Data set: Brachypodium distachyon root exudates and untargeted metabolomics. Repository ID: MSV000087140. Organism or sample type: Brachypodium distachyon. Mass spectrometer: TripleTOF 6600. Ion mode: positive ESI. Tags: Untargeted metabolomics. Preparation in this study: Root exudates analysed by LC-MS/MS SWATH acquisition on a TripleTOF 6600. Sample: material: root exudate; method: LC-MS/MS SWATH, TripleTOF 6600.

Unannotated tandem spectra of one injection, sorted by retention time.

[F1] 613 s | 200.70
strong (>30%): 197.0646 100.0737 198.0559 135.9451 101.0780 120.9235 57.9341 163.9508
medium (5-30%): 70.0662 119.9150 79.0204 137.9408 114.0891 115.0927 72.9359 105.8998 165.9462 61.0106 121.9111 56.0492 122.9186 132.9375 153.0405 71.0700 86.0947 118.9448 59.9282 103.9218 118.9091 150.9464 97.9670 149.9404 154.0343 134.9164 86.0601 57.0547

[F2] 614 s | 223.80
strong (>30%): 120.0798
medium (5-30%): 103.0053 103.0529 146.9934 121.0810 142.9905
weak (<5%): 77.0380 149.0186 93.0686 105.0028 79.0201

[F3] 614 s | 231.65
strong (>30%): 70.0645 116.0692 86.0953
medium (5-30%): 152.9425 69.0691 74.9300 147.0411 218.0294 150.9474 154.9392
weak (<5%): 137.9205 71.0670 132.9374 76.9269 81.0321 102.9283 117.0709 119.0455

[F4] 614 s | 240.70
strong (>30%): 163.9843 148.9610
medium (5-30%): 196.0612 86.0952 84.0436 218.0301 165.9825 164.9865 150.9573 85.9722 149.9616 132.1001 120.0782 147.0411 168.9153 84.9594 127.0481
weak (<5%): 174.0069 119.0480 100.0745 237.0641 197.1252 174.9481

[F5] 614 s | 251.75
strong (>30%): 170.9146 168.9152 153.8912 196.0609 172.9109 218.0304 155.8898 119.9155 234.0069
medium (5-30%): 134.9531 86.0951 140.9400 134.9401 174.0054 120.9225 174.9073 121.9117 132.0996 157.8871 100.0737 136.9347 220.0277 142.9381 219.0332 90.9029 141.0997 169.9151 62.0182
weak (<5%): 88.0380 124.9979 78.0124 92.9021 70.0289 122.9183 125.9177 114.0893

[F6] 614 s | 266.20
strong (>30%): 84.0440 86.0958 132.0998 197.1265 196.0618
medium (5-30%): 117.0203 180.9812 150.0746 101.9492 133.9462 179.9598 243.1308 116.0689 118.9228 218.0313 102.0539 56.0492 134.9386 196.9774 152.0537 100.0750 70.0645 129.1003 72.0803 165.9560 141.0646 129.0659 195.9455 79.0211 182.9754 136.9523 198.1280 101.9958 118.9448 136.9346 249.9800

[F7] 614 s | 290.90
strong (>30%): 72.0806 136.0729 86.0960 102.0907 185.1631
medium (5-30%): 55.0544 119.0479 165.0528 218.0344 182.0791 91.0536 123.1153 196.0618 133.9467 136.9649 136.9192 118.9196 203.1361 137.0766 81.0694 151.9419
weak (<5%): 84.0804 123.0425 73.0834 152.0543 213.1580 186.1664 138.9615 214.9771 148.9689 135.9455 128.1045 147.0419 234.0079 134.9395 100.0749

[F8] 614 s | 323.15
strong (>30%): 213.1214 196.0622 86.0961 70.0649 163.9839 218.0312 185.1624 179.9610 152.9437 201.1216 234.0087 116.0692 72.0807
medium (5-30%): 183.1461 251.9790 170.9157 136.0601 211.1414 152.0547 249.9790 172.9104 241.9973 154.9404 214.1243 101.9481 148.9614 179.1146 165.9824 253.9756 100.0752 219.0301 296.0460 220.0270 164.9870 192.0730 181.1322

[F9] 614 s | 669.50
strong (>30%): 196.0621 234.0158 281.1458
medium (5-30%): 147.0746 86.0961 218.0404 413.0865 136.0687 243.1311 373.2387 130.0485 429.0634 391.1143 199.1782 185.1626 261.1419 302.1972 476.1965 72.0807 182.0794 361.1676 213.1567 445.0329 260.1567 152.0545 451.2330 447.0332 197.0660 414.0878 296.0432 415.0844 251.9801 282.1503 198.0592
weak (<5%): 462.0970 456.1940

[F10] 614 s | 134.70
strong (>30%): 62.9898 58.9876 82.9910 74.9786 50.9721
medium (5-30%): 81.9898 72.9369 101.9960 75.9802 104.9662 84.9589 102.9683 73.9733 78.0140 94.0275 61.0100 85.9614 57.9338 90.0056 86.9555 55.9324 86.9694 64.9845 62.0179 103.9687 102.9954 116.9090 103.9936
weak (<5%): 56.9644 63.9929 83.9912 119.0328 91.0029 59.9838

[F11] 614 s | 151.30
strong (>30%): 72.9365 57.9343
medium (5-30%): 102.9281 87.9048 55.9343 135.0271 62.9902 59.9296 61.0099 74.9346 132.9374 116.9075 135.9246 117.9143 130.9521 120.9229 71.9284 110.0333 62.0177 100.9121
weak (<5%): 122.9166 79.0209 70.9409 84.0429 61.9261 139.9374 56.0486 119.9145 63.9965 118.9092 78.0114 108.0274 135.9473 105.9147 56.9409 88.9111

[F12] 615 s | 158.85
strong (>30%): 79.0207 63.9977
medium (5-30%): 61.0100 58.0652 119.9170 100.0745 62.0176
weak (<5%): 57.9338 81.0170 135.9456 62.9895 120.9253
